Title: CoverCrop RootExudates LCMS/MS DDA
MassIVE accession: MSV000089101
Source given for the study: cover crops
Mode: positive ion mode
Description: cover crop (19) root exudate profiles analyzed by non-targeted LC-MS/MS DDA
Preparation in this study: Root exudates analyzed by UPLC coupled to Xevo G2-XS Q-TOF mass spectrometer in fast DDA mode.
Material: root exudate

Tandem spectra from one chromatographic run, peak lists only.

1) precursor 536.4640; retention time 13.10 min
89.057/49, 100.074/56,
135.122/51, 147.055/51,
149.907/49, 196.135/49,
203.159/59, 223.065/49,
235.069/46, 248.061/85,
248.964/61, 264.128/68,
281.281/100, 281.299/80,
329.237/46, 352.699/85,
382.193/78, 410.243/54,
457.349/54, 495.341/100,
496.255/59, 501.417/98

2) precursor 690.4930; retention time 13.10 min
95.093/5, 142.946/2,
183.137/2, 239.244/3,
311.266/2, 469.696/2,
549.488/100, 550.492/29,
587.385/2, 662.447/2,
663.903/2, 690.488/5

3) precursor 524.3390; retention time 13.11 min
83.087/50, 89.060/48,
117.090/45, 133.089/52,
177.120/60, 187.149/58,
227.040/52, 230.212/52,
239.152/45, 313.199/100,
369.143/48, 383.213/55,
417.039/60, 464.434/45,
483.345/58, 483.362/50,
483.384/50, 486.420/45,
506.459/45, 519.036/55

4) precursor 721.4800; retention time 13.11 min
205.139/1, 237.148/1,
255.116/1, 277.176/1,
313.156/2, 378.325/1,
385.023/2, 409.223/1,
417.286/2, 427.014/1,
458.127/1, 461.291/1,
522.390/2, 557.578/1,
564.427/2, 614.154/2,
664.404/3, 676.322/1,
681.541/1, 703.490/2,
707.295/1, 721.489/100

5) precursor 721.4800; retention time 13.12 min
101.072/3, 115.071/2,
117.091/1, 209.109/2,
239.148/2, 253.136/1,
311.318/4, 320.037/2,
367.313/1, 389.187/3,
441.098/1, 466.359/1,
479.014/2, 514.409/2,
540.462/2, 587.432/4,
597.346/2, 659.907/2,
677.429/2, 681.428/4,
691.211/1, 721.487/100

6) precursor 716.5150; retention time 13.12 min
196.000/3, 251.247/3,
263.260/2, 280.259/3,
326.282/3, 365.174/3,
402.272/5, 408.309/6,
427.266/3, 427.891/2,
466.288/4, 491.327/8,
521.317/3, 536.509/25,
554.524/4, 575.500/100,
576.505/44, 576.525/25,
631.439/2, 675.505/12,
698.598/3, 712.259/3

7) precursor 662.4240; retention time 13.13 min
135.115/4, 189.058/10,
199.169/5, 247.092/4,
250.097/5, 267.141/3,
336.201/5, 345.211/4,
367.108/4, 369.317/6,
537.301/4, 541.338/6,
543.614/5, 561.290/4,
576.462/7, 592.636/4,
600.473/5, 605.335/4,
607.396/5, 608.386/4,
651.315/4, 662.428/100

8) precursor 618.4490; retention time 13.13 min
134.111/56, 190.992/48,
195.101/42, 196.126/100,
201.162/52, 221.080/42,
254.125/42, 278.170/56,
319.231/58, 321.225/42,
335.248/44, 335.306/75,
378.387/60, 436.392/44,
443.328/50, 444.297/42,
453.292/54, 503.368/44,
554.281/46, 556.429/50,
571.426/77, 576.994/50

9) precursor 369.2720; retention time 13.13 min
69.068/23, 105.065/30,
109.105/82, 134.076/36,
137.085/23, 164.082/27,
164.934/38, 165.060/30,
165.134/38, 165.168/26,
207.101/26, 221.109/24,
221.199/45, 228.145/41,
241.080/25, 259.226/66,
263.168/24, 285.139/26,
287.166/27, 288.242/38,
320.366/100, 326.285/30

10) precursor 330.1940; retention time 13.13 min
95.089/19, 121.070/21,
123.127/100, 151.106/23,
165.858/18, 200.151/14,
218.094/14, 221.117/17,
221.130/14, 232.116/18,
234.135/18, 249.134/32,
249.238/14, 259.105/21,
259.138/21, 273.112/42,
273.159/16, 287.170/20,
301.189/25, 312.276/61,
315.199/61, 315.212/21

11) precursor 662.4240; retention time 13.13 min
109.104/45, 235.177/43,
241.142/43, 262.216/45,
266.191/37, 271.215/34,
275.236/37, 287.075/37,
301.048/39, 313.147/37,
395.771/55, 420.279/100,
437.324/64, 480.271/61,
489.422/37, 529.372/46,
568.855/84, 602.533/36,
619.902/48, 626.441/37,
648.359/39, 655.257/36

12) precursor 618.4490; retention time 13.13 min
189.126/71, 234.156/100,
248.212/65, 359.252/74,
363.252/65, 369.339/62,
388.031/71, 436.453/53,
460.319/88, 469.995/53,
472.974/56, 483.427/62,
559.297/71, 577.456/59,
579.340/53, 600.374/65

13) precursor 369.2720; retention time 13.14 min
95.088/37, 97.102/28,
122.074/30, 135.031/31,
135.046/49, 137.071/54,
149.060/100, 149.098/22,
161.134/22, 163.142/22,
175.121/27, 193.127/50,
200.219/23, 211.125/22,
217.088/36, 228.096/22,
231.178/22, 249.177/22,
266.996/26, 282.740/28,
324.333/41, 327.976/33

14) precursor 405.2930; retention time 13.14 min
105.075/24, 125.056/25,
135.120/40, 147.031/26,
149.041/30, 149.141/51,
163.147/53, 177.082/46,
177.135/35, 177.160/29,
179.074/32, 181.054/24,
193.930/32, 239.192/31,
259.242/35, 303.215/32,
318.153/31, 347.193/27,
349.279/37, 355.344/100,
365.296/47, 387.230/36

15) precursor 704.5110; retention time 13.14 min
109.112/9, 296.309/2,
313.281/3, 467.820/7,
477.713/3, 499.136/3,
516.832/2, 563.503/100,
564.500/8, 564.525/13,
597.394/2, 664.450/4

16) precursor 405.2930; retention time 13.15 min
77.006/49, 125.037/41,
137.047/81, 137.134/46,
147.086/83, 149.029/100,
163.068/58, 165.164/56,
177.066/42, 219.125/39,
219.203/75, 233.128/44,
248.150/73, 285.262/41,
293.265/49, 299.085/56,
327.173/51, 350.269/42,
354.321/39, 360.234/41,
365.283/42, 405.290/41

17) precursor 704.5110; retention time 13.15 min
101.090/2, 139.154/2,
345.010/3, 441.268/4,
550.489/2, 563.503/100,
564.508/14, 564.525/7,
578.423/2, 607.397/8,
644.953/3, 657.458/4,
668.544/2, 692.813/2

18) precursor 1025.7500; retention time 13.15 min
243.946/2, 393.264/2,
593.452/2, 618.609/2,
690.810/10, 906.531/2,
944.943/2, 998.336/2,
1024.207/2, 1025.740/100

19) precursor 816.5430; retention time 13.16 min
281.917/3, 311.178/2,
318.218/3, 355.088/5,
371.314/3, 417.044/2,
423.341/5, 497.387/4,
526.269/3, 546.941/3,
563.488/4, 568.492/3,
614.488/3, 615.338/3,
724.532/4, 748.481/3,
770.462/3, 770.491/4,
794.577/2, 802.096/3,
814.330/3, 816.544/100

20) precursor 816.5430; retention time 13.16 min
132.084/5, 203.140/5,
227.121/7, 289.151/5,
291.222/11, 403.103/6,
435.288/5, 449.268/6,
520.347/10, 555.014/5,
596.178/5, 648.439/5,
673.306/5, 734.974/10,
744.119/5, 746.521/5,
759.495/6, 777.432/6,
787.015/5, 816.538/100

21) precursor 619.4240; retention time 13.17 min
151.017/6, 189.020/7,
208.139/12, 239.153/6,
323.179/8, 350.158/7,
359.174/7, 363.139/8,
389.277/9, 391.236/6,
399.006/6, 436.447/6,
495.372/6, 498.152/7,
533.347/11, 561.469/9,
574.555/6, 576.421/8,
576.859/9, 602.539/6,
606.332/6, 619.430/100

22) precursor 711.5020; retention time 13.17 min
164.015/86, 216.160/36,
229.137/38, 233.169/35,
235.163/39, 263.243/38,
266.213/45, 385.191/42,
400.990/41, 426.209/38,
443.268/39, 457.210/39,
470.261/48, 507.340/48,
544.301/39, 545.308/36,
571.464/91, 573.223/39,
621.423/76, 627.502/52,
669.468/100, 711.503/49

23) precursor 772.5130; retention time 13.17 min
221.085/18, 234.175/17,
275.211/31, 277.094/17,
298.292/32, 306.723/25,
319.307/32, 334.242/24,
342.229/100, 361.215/21,
369.305/50, 375.271/17,
407.289/21, 423.262/24,
631.220/23, 631.548/29,
657.044/28, 709.413/23,
709.473/41, 731.354/17,
755.569/18, 757.016/21

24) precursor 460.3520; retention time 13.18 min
81.073/27, 107.969/25,
111.122/23, 119.085/22,
120.091/30, 125.101/34,
189.133/54, 293.187/25,
331.148/23, 338.966/26,
347.311/45, 370.185/22,
379.003/22, 386.235/27,
387.226/37, 419.326/72,
419.346/48, 420.342/39,
421.262/26, 421.331/73,
443.149/36, 460.351/100

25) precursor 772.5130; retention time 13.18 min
166.125/3, 189.070/3,
233.098/2, 288.689/2,
321.235/3, 425.299/2,
443.163/2, 453.663/5,
488.988/2, 603.387/4,
610.373/2, 663.518/2,
743.487/5, 765.107/2,
772.514/100

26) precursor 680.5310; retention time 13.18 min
120.087/8, 194.101/17,
262.251/100, 262.267/16,
263.257/11, 281.267/7,
352.327/7, 442.341/7,
445.289/6, 454.201/6,
477.284/6, 500.474/16,
501.381/6, 502.359/6,
502.495/10, 518.484/10,
595.420/6, 609.457/6,
636.469/6, 652.535/10,
668.626/6, 670.791/6

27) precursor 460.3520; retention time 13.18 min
178.125/10, 197.038/11,
207.063/15, 235.098/10,
253.124/10, 254.126/11,
273.091/19, 294.216/16,
300.046/13, 333.296/10,
386.215/10, 386.227/10,
417.319/11, 418.252/15,
419.313/20, 419.341/100,
420.331/22, 420.353/13,
421.342/10, 443.227/11

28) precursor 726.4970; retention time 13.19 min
87.054/6, 164.008/20,
175.138/6, 265.112/8,
303.201/5, 313.208/4,
448.325/5, 470.271/6,
548.331/5, 563.492/8,
585.478/23, 585.517/5,
586.491/21, 658.417/4,
669.445/7, 683.459/12,
683.489/4, 683.510/6,
684.472/7, 685.466/5,
686.439/7, 726.504/100

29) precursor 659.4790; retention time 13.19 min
101.058/100, 115.074/41,
305.106/27, 323.020/55,
328.369/29, 329.155/29,
335.178/47, 367.252/47,
381.243/32, 389.257/36,
416.258/27, 434.353/36,
441.280/30, 459.278/52,
492.296/35, 498.187/27,
558.967/27, 616.458/32

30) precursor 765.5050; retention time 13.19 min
117.099/6, 210.149/4,
233.178/7, 250.186/7,
279.161/5, 301.176/5,
305.141/5, 348.292/6,
495.413/4, 499.175/4,
525.281/4, 559.437/4,
581.861/5, 598.345/10,
617.413/6, 674.650/4,
684.996/4, 719.535/7,
765.510/100
